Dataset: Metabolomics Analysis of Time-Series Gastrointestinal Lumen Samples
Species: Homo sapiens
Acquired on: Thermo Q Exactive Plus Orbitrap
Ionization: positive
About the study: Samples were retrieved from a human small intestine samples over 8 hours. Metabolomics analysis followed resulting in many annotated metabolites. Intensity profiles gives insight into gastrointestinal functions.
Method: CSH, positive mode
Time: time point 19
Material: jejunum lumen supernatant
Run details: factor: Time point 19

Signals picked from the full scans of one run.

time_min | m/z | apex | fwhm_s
5.91 | 422.3281 | 1.1e5 | 5
5.91 | 302.1418 | 1.0e5 | 10
5.91 | 378.2996 | 9.3e4 | 7
5.91 | 965.7889 | 8.7e4 | 5
5.91 | 692.8374 | 8.7e4 | 9
5.91 | 196.1567 | 8.4e4 | 13
5.92 | 225.2101 | 2.8e5 | 24
5.92 | 515.4151 | 2.6e5 | 4
5.92 | 318.2418 | 2.4e5 | 23
5.92 | 217.1057 | 2.1e5 | 9
5.92 | 616.5356 | 1.8e5 | 3
5.92 | 494.4131 | 1.8e5 | 7
5.92 | 530.8629 | 1.8e5 | 12
5.92 | 334.2368 | 1.4e5 | 6
5.92 | 214.1164 | 1.3e5 | 5
5.92 | 227.2074 | 1.2e5 | 4
5.92 | 237.0770 | 1.2e5 | 19
5.92 | 554.3747 | 9.1e4 | 2
5.93 | 608.8791 | 2.3e5 | 24
5.93 | 602.5198 | 1.7e5 | 5
5.93 | 239.2256 | 1.7e5 | 20
5.93 | 398.8991 | 1.6e5 | 7
5.93 | 196.1621 | 1.5e5 | 19
5.93 | 447.9057 | 9.4e4 | 3
5.94 | 214.0714 | 2.7e5 | 10
5.94 | 144.1752 | 1.6e5 | 6
5.94 | 927.6749 | 1.3e5 | 3
5.94 | 666.8385 | 8.1e4 | 6
5.94 | 721.5633 | 4.6e5 | 4
5.94 | 420.8866 | 3.9e5 | 25
5.94 | 158.9647 | 2.7e5 | 26
5.94 | 553.3711 | 2.5e5 | 4
5.94 | 582.5958 | 1.8e5 | 5
5.94 | 624.6429 | 1.7e5 | 4
5.94 | 138.1283 | 1.1e5 | 4
5.94 | 540.5374 | 9.9e4 | 3
5.94 | 339.3466 | 9.0e4 | 5
5.94 | 638.6590 | 8.8e4 | 4
5.95 | 537.5376 | 4.2e5 | 4
5.95 | 559.5199 | 2.2e5 | 4
5.95 | 196.1809 | 1.8e5 | 6
5.95 | 215.1058 | 1.3e5 | 21
5.95 | 639.6621 | 9.4e4 | 3
5.95 | 321.2610 | 9.3e4 | 7
5.95 | 482.8578 | 8.6e4 | 3
5.96 | 142.0044 | 3.7e5 | 15
5.96 | 150.0273 | 1.5e5 | 9
5.96 | 478.8455 | 1.2e5 | 5
5.96 | 196.2222 | 1.0e5 | 8
5.97 | 472.9039 | 3.8e5 | 25
5.97 | 336.2522 | 2.1e5 | 15
5.97 | 291.2442 | 1.2e5 | 2
5.97 | 626.3511 | 1.0e5 | 4
5.97 | 218.1524 | 9.8e4 | 7
5.97 | 381.2997 | 9.4e4 | 3
5.97 | 546.8334 | 9.2e4 | 4
5.97 | 138.0920 | 8.8e4 | 3
5.97 | 214.0646 | 1.6e5 | 7
5.98 | 498.9030 | 1.2e5 | 21
5.99 | 196.1621 | 1.4e5 | 2
5.99 | 197.1682 | 1.0e5 | 14
5.99 | 125.9867 | 8.5e4 | 7
5.99 | 157.9923 | 8.2e4 | 7
6.00 | 213.2284 | 1.7e5 | 3
6.00 | 210.0591 | 1.4e5 | 7
6.00 | 422.8837 | 1.3e5 | 17
6.00 | 199.1814 | 8.3e4 | 2
6.00 | 214.9580 | 1.5e5 | 4
6.00 | 187.1270 | 8.4e4 | 8
6.00 | 215.1516 | 8.3e4 | 7
6.01 | 214.1130 | 1.9e5 | 8
6.01 | 218.0852 | 1.4e5 | 2
6.02 | 703.4173 | 2.0e5 | 2
6.03 | 172.2067 | 2.4e5 | 52
6.03 | 224.2016 | 2.2e5 | 20
6.03 | 142.1596 | 1.6e5 | 4
6.03 | 171.3568 | 9.5e4 | 2
6.04 | 214.1062 | 4.6e5 | 11
6.04 | 1076.7222 | 3.5e5 | 3
6.04 | 536.5329 | 2.8e5 | 5
6.04 | 723.5342 | 4.0e5 | 5
6.04 | 821.4142 | 3.8e5 | 5
6.04 | 792.6091 | 3.5e5 | 4
6.04 | 1398.9936 | 3.3e5 | 3
6.04 | 142.9968 | 3.2e5 | 171
6.04 | 663.7760 | 2.9e5 | 2
6.04 | 187.8929 | 2.9e5 | 4
6.04 | 764.1935 | 1.5e5 | 3
6.04 | 642.5083 | 1.4e5 | 5
6.04 | 848.5095 | 1.3e5 | 5
6.04 | 149.8742 | 1.0e5 | 5
6.05 | 663.1589 | 1.5e5 | 3
6.05 | 177.3808 | 1.5e5 | 6
6.05 | 860.6357 | 1.3e5 | 5
6.05 | 149.3265 | 1.2e5 | 3
6.06 | 149.2120 | 3.3e5 | 3
6.06 | 723.5126 | 3.3e5 | 3
6.06 | 663.1464 | 3.2e5 | 3
6.06 | 149.3234 | 3.0e5 | 3
6.06 | 152.3265 | 1.2e5 | 3
